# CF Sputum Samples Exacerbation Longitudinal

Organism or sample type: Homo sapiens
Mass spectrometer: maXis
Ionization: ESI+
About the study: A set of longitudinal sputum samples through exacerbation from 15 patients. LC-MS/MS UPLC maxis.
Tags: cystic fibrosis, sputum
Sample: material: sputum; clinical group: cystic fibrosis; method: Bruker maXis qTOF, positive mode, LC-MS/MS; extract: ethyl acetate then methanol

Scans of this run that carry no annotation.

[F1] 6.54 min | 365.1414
1) 140.010 / 52
2) 165.030 / 53
3) 168.050 / 60
4) 181.940 / 55
5) 224.939 / 83
6) 271.920 / 60
7) 285.865 / 59
8) 298.901 / 55
9) 300.888 / 100
10) 337.392 / 54

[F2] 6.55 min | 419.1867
1) 229.924 / 51
2) 251.910 / 52
3) 253.983 / 49
4) 299.187 / 50
5) 309.873 / 62
6) 327.868 / 62
7) 340.194 / 59
8) 343.971 / 49
9) 344.078 / 53
10) 419.189 / 100

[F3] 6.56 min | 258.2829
1) 124.051 / 32
2) 198.923 / 90
3) 200.928 / 94
4) 216.936 / 52
5) 218.942 / 69
6) 234.944 / 44
7) 236.951 / 100
8) 248.951 / 41
9) 252.959 / 67
10) 254.962 / 57

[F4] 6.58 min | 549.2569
1) 125.000 / 17
2) 179.981 / 17
3) 184.075 / 33
4) 339.222 / 18
5) 343.093 / 22
6) 457.206 / 54
7) 475.221 / 100
8) 476.225 / 20
9) 477.225 / 18
10) 493.232 / 19

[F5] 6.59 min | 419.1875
1) 131.002 / 28
2) 161.144 / 24
3) 224.060 / 29
4) 301.833 / 24
5) 311.199 / 28
6) 312.883 / 26
7) 324.859 / 30
8) 333.245 / 28
9) 338.914 / 32
10) 419.189 / 100

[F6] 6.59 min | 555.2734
1) 173.043 / 28
2) 198.977 / 39
3) 234.994 / 28
4) 278.962 / 29
5) 291.030 / 29
6) 370.788 / 29
7) 463.225 / 100
8) 464.241 / 28
9) 511.454 / 30
10) 555.272 / 84

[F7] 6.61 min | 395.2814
1) 218.924 / 56
2) 224.891 / 54
3) 254.926 / 52
4) 294.903 / 100
5) 310.932 / 58
6) 316.870 / 58
7) 325.918 / 57
8) 356.842 / 57
9) 392.295 / 60
10) 393.206 / 52

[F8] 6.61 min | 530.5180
1) 116.028 / 89
2) 392.330 / 100
3) 407.095 / 92
4) 416.505 / 79
5) 421.487 / 79
6) 435.531 / 80
7) 457.958 / 86
8) 459.249 / 87
9) 468.753 / 92
10) 506.829 / 77

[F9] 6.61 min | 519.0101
1) 155.078 / 53
2) 332.892 / 49
3) 368.973 / 57
4) 406.489 / 48
5) 416.846 / 45
6) 442.498 / 100
7) 487.812 / 55
8) 498.297 / 65
9) 500.006 / 47
10) 507.479 / 48

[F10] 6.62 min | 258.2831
1) 154.947 / 42
2) 198.921 / 51
3) 200.930 / 43
4) 200.952 / 39
5) 201.946 / 29
6) 218.936 / 44
7) 234.944 / 45
8) 236.948 / 100
9) 252.948 / 36
10) 254.959 / 40

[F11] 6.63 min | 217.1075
1) 101.026 / 43
2) 101.952 / 61
3) 134.940 / 52
4) 140.959 / 43
5) 152.957 / 100
6) 155.927 / 45
7) 158.069 / 49
8) 160.917 / 43
9) 170.965 / 59
10) 199.999 / 64

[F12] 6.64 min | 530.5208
1) 120.967 / 83
2) 212.914 / 55
3) 344.163 / 71
4) 401.860 / 57
5) 442.863 / 89
6) 442.913 / 66
7) 446.868 / 72
8) 496.345 / 72
9) 506.856 / 66
10) 528.352 / 100

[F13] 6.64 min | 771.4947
1) 158.966 / 33
2) 184.076 / 72
3) 185.092 / 26
4) 194.962 / 21
5) 547.265 / 25
6) 567.079 / 24
7) 604.717 / 23
8) 629.240 / 22
9) 695.233 / 23
10) 771.499 / 100

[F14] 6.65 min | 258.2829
1) 99.995 / 39
2) 136.936 / 46
3) 140.966 / 38
4) 198.923 / 69
5) 213.923 / 38
6) 218.936 / 78
7) 234.940 / 100
8) 236.950 / 79
9) 252.954 / 39
10) 254.964 / 87

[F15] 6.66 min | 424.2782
1) 121.107 / 14
2) 207.109 / 15
3) 220.940 / 22
4) 265.254 / 27
5) 332.910 / 13
6) 333.946 / 15
7) 341.245 / 14
8) 396.999 / 15
9) 401.297 / 14
10) 424.279 / 100

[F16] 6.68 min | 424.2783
1) 263.057 / 19
2) 313.217 / 19
3) 314.888 / 18
4) 330.124 / 19
5) 330.384 / 19
6) 347.045 / 18
7) 367.877 / 18
8) 368.878 / 17
9) 385.286 / 18
10) 424.274 / 100

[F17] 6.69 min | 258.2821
1) 106.964 / 33
2) 114.959 / 34
3) 181.903 / 32
4) 198.923 / 37
5) 212.923 / 32
6) 216.931 / 40
7) 218.940 / 90
8) 235.944 / 36
9) 236.952 / 100
10) 254.872 / 35

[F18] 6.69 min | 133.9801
1) 95.093 / 30
2) 97.938 / 32
3) 97.993 / 21
4) 106.964 / 36
5) 116.028 / 11
6) 116.131 / 9
7) 121.088 / 100
8) 133.980 / 52

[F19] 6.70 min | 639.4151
1) 245.152 / 4
2) 419.210 / 5
3) 441.244 / 4
4) 480.887 / 5
5) 495.238 / 5
6) 512.778 / 5
7) 542.759 / 5
8) 552.520 / 4
9) 622.260 / 5
10) 639.415 / 100

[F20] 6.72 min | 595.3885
1) 114.094 / 5
2) 264.004 / 6
3) 442.273 / 5
4) 449.227 / 5
5) 453.849 / 6
6) 514.758 / 5
7) 516.770 / 6
8) 533.199 / 5
9) 539.305 / 5
10) 595.388 / 100

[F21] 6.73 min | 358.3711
1) 102.091 / 5
2) 106.086 / 9
3) 270.924 / 3
4) 296.331 / 6
5) 300.869 / 3
6) 314.353 / 4
7) 315.352 / 3
8) 340.361 / 18
9) 341.363 / 10
10) 358.373 / 100

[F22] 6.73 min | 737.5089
1) 100.072 / 27
2) 219.024 / 28
3) 437.852 / 26
4) 487.816 / 27
5) 534.721 / 35
6) 539.744 / 32
7) 644.043 / 27
8) 674.202 / 31
9) 701.915 / 27
10) 737.514 / 100

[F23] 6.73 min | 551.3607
1) 247.091 / 6
2) 341.300 / 9
3) 456.817 / 6
4) 461.269 / 8
5) 462.284 / 7
6) 471.135 / 6
7) 472.817 / 7
8) 475.990 / 6
9) 498.485 / 7
10) 551.362 / 100

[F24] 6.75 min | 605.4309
1) 134.933 / 4
2) 136.931 / 2
3) 184.073 / 3
4) 218.094 / 3
5) 325.892 / 3
6) 337.143 / 3
7) 515.779 / 3
8) 565.540 / 3
9) 575.356 / 3
10) 605.431 / 100

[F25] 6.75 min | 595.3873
1) 140.961 / 4
2) 237.126 / 4
3) 295.084 / 5
4) 400.895 / 4
5) 414.278 / 4
6) 444.771 / 4
7) 505.244 / 4
8) 527.324 / 4
9) 537.287 / 5
10) 595.391 / 100

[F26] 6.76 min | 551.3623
1) 214.121 / 5
2) 267.127 / 5
3) 421.209 / 6
4) 442.499 / 5
5) 453.489 / 7
6) 462.167 / 5
7) 468.275 / 6
8) 475.217 / 6
9) 486.802 / 5
10) 551.362 / 100

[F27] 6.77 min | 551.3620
1) 121.957 / 5
2) 333.143 / 6
3) 346.837 / 5
4) 364.944 / 5
5) 395.470 / 5
6) 419.177 / 5
7) 451.503 / 6
8) 458.861 / 5
9) 462.259 / 5
10) 551.364 / 100

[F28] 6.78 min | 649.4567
1) 385.177 / 37
2) 466.864 / 33
3) 484.801 / 38
4) 522.791 / 33
5) 529.836 / 35
6) 540.142 / 34
7) 555.941 / 38
8) 590.844 / 41
9) 640.729 / 31
10) 649.456 / 100

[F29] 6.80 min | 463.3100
1) 127.037 / 19
2) 221.019 / 10
3) 267.173 / 10
4) 339.226 / 10
5) 343.816 / 11
6) 357.240 / 14
7) 358.185 / 10
8) 379.926 / 10
9) 388.845 / 10
10) 463.308 / 100

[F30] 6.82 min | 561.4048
1) 107.968 / 18
2) 244.896 / 18
3) 347.227 / 14
4) 411.815 / 20
5) 459.855 / 14
6) 485.823 / 18
7) 490.325 / 16
8) 513.134 / 18
9) 559.395 / 16
10) 561.402 / 100

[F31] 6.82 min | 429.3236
1) 104.110 / 6
2) 107.084 / 6
3) 156.143 / 10
4) 174.150 / 13
5) 238.928 / 6
6) 297.281 / 8
7) 314.049 / 6
8) 330.884 / 6
9) 410.201 / 6
10) 429.325 / 100

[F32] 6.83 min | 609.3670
1) 316.204 / 93
2) 416.903 / 74
3) 424.828 / 89
4) 440.997 / 84
5) 457.315 / 100
6) 468.827 / 87
7) 496.789 / 71
8) 524.786 / 81
9) 526.862 / 83
10) 543.765 / 87

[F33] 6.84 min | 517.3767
1) 121.105 / 19
2) 132.068 / 20
3) 166.044 / 20
4) 238.095 / 20
5) 303.786 / 27
6) 338.973 / 19
7) 378.895 / 18
8) 400.807 / 18
9) 414.902 / 19
10) 517.375 / 100

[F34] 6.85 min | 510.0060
1) 106.048 / 40
2) 311.167 / 40
3) 367.326 / 100
4) 368.328 / 62
5) 424.840 / 42
6) 452.840 / 45
7) 453.840 / 44
8) 490.336 / 49
9) 507.330 / 49
10) 508.340 / 42

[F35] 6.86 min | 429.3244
1) 192.961 / 8
2) 295.909 / 7
3) 310.921 / 6
4) 312.916 / 7
5) 324.329 / 12
6) 325.321 / 8
7) 333.394 / 8
8) 350.844 / 7
9) 364.332 / 7
10) 429.323 / 100

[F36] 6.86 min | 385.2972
1) 213.048 / 8
2) 215.895 / 8
3) 270.328 / 8
4) 275.985 / 8
5) 283.163 / 11
6) 311.388 / 8
7) 313.136 / 9
8) 327.878 / 8
9) 361.379 / 8
10) 385.296 / 100

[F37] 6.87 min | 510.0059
1) 104.113 / 60
2) 235.117 / 50
3) 367.320 / 49
4) 394.857 / 52
5) 407.858 / 52
6) 445.833 / 59
7) 447.874 / 50
8) 471.256 / 53
9) 507.335 / 56
10) 508.347 / 100

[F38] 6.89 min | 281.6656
1) 112.993 / 45
2) 149.032 / 52
3) 154.944 / 69
4) 178.045 / 51
5) 184.076 / 100
6) 200.951 / 56
7) 234.909 / 71
8) 236.948 / 48
9) 242.926 / 64
10) 269.922 / 45

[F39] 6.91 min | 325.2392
1) 176.910 / 81
2) 210.915 / 86
3) 213.141 / 75
4) 240.944 / 99
5) 242.932 / 74
6) 244.917 / 100
7) 257.953 / 82
8) 261.890 / 77
9) 282.912 / 88
10) 308.907 / 74

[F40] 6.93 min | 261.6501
1) 96.995 / 28
2) 97.991 / 32
3) 136.931 / 45
4) 158.908 / 30
5) 166.974 / 27
6) 200.926 / 34
7) 206.943 / 30
8) 236.949 / 66
9) 238.942 / 43
10) 254.957 / 100

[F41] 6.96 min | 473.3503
1) 135.002 / 5
2) 144.073 / 6
3) 202.067 / 7
4) 222.994 / 5
5) 312.900 / 6
6) 320.886 / 6
7) 369.207 / 6
8) 370.876 / 5
9) 382.872 / 7
10) 473.351 / 100

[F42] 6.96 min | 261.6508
1) 123.118 / 44
2) 152.957 / 50
3) 200.932 / 46
4) 211.937 / 56
5) 213.929 / 47
6) 218.940 / 95
7) 236.950 / 100
8) 237.948 / 53
9) 254.916 / 50
10) 259.968 / 54

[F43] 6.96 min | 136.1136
1) 97.961 / 34
2) 106.067 / 67
3) 118.067 / 35
4) 120.085 / 39
5) 121.089 / 100
6) 123.098 / 31
7) 124.974 / 38
8) 134.097 / 44
9) 136.110 / 73

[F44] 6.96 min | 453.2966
1) 171.007 / 9
2) 321.214 / 9
3) 350.852 / 17
4) 366.866 / 9
5) 370.883 / 10
6) 377.664 / 11
7) 390.886 / 9
8) 413.272 / 11
9) 437.061 / 10
10) 453.301 / 100

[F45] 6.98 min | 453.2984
1) 184.073 / 9
2) 223.217 / 9
3) 298.681 / 9
4) 322.828 / 8
5) 359.248 / 8
6) 368.878 / 8
7) 374.849 / 10
8) 390.983 / 8
9) 421.156 / 9
10) 453.301 / 100

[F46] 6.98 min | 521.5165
1) 245.105 / 56
2) 395.981 / 59
3) 406.104 / 59
4) 419.850 / 52
5) 445.854 / 49
6) 451.503 / 100
7) 451.998 / 86
8) 482.481 / 50
9) 498.495 / 90
10) 519.271 / 52

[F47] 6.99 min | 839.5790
1) 115.038 / 31
2) 208.000 / 24
3) 219.065 / 18
4) 294.114 / 21
5) 364.697 / 30
6) 381.308 / 18
7) 683.135 / 24
8) 743.406 / 26
9) 837.437 / 22
10) 839.571 / 100

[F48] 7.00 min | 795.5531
1) 125.002 / 10
2) 184.076 / 25
3) 331.231 / 9
4) 514.235 / 11
5) 566.568 / 9
6) 589.597 / 12
7) 591.348 / 10
8) 606.534 / 9
9) 772.941 / 9
10) 795.554 / 100

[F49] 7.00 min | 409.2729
1) 205.987 / 25
2) 209.084 / 23
3) 292.900 / 30
4) 300.926 / 22
5) 330.008 / 22
6) 352.877 / 27
7) 368.255 / 22
8) 370.884 / 27
9) 388.895 / 23
10) 409.275 / 100

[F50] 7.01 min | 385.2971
1) 116.058 / 38
2) 232.925 / 36
3) 271.133 / 56
4) 293.145 / 37
5) 294.913 / 43
6) 320.886 / 46
7) 330.012 / 47
8) 342.916 / 49
9) 343.879 / 41
10) 385.302 / 100

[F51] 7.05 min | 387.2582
1) 258.891 / 87
2) 267.134 / 76
3) 272.899 / 83
4) 286.121 / 87
5) 303.870 / 86
6) 319.892 / 87
7) 330.388 / 80
8) 374.145 / 84
9) 384.747 / 95
10) 385.299 / 100

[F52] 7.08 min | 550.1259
1) 113.031 / 42
2) 390.885 / 55
3) 430.821 / 43
4) 433.100 / 42
5) 442.496 / 42
6) 451.510 / 50
7) 467.832 / 52
8) 493.060 / 54
9) 509.098 / 100
10) 510.033 / 42

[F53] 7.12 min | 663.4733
1) 291.237 / 15
2) 298.936 / 14
3) 347.260 / 13
4) 396.849 / 12
5) 435.876 / 14
6) 533.810 / 11
7) 544.726 / 12
8) 584.770 / 13
9) 604.790 / 14
10) 663.476 / 100

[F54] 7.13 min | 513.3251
1) 98.984 / 12
2) 155.013 / 15
3) 158.969 / 11
4) 173.018 / 12
5) 228.939 / 11
6) 267.270 / 12
7) 341.309 / 100
8) 342.318 / 21
9) 397.932 / 11
10) 497.162 / 12

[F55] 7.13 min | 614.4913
1) 107.965 / 36
2) 131.070 / 43
3) 133.087 / 100
4) 177.123 / 52
5) 283.180 / 38
6) 337.889 / 47
7) 342.047 / 38
8) 503.769 / 35
9) 532.794 / 33
10) 548.803 / 34

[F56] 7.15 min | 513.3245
1) 116.991 / 15
2) 155.010 / 33
3) 247.066 / 21
4) 322.281 / 17
5) 341.307 / 100
6) 342.309 / 19
7) 369.203 / 18
8) 382.813 / 18
9) 415.060 / 18
10) 425.365 / 17

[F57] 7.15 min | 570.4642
1) 133.088 / 100
2) 134.093 / 28
3) 170.968 / 24
4) 234.940 / 24
5) 339.222 / 28
6) 365.164 / 37
7) 366.859 / 29
8) 447.832 / 25
9) 453.845 / 25
10) 502.853 / 27

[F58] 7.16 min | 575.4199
1) 100.124 / 3
2) 188.981 / 3
3) 282.166 / 3
4) 317.951 / 3
5) 325.874 / 3
6) 333.888 / 3
7) 420.336 / 4
8) 520.395 / 2
9) 573.357 / 3
10) 575.421 / 100

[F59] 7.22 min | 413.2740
1) 189.020 / 52
2) 321.206 / 48
3) 337.207 / 46
4) 338.216 / 45
5) 339.221 / 77
6) 345.223 / 45
7) 370.888 / 100
8) 371.896 / 47
9) 388.897 / 62
10) 413.274 / 60

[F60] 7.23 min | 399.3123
1) 125.005 / 7
2) 236.997 / 9
3) 242.913 / 7
4) 296.326 / 7
5) 297.887 / 9
6) 319.194 / 11
7) 321.856 / 7
8) 327.879 / 8
9) 334.066 / 7
10) 399.314 / 100
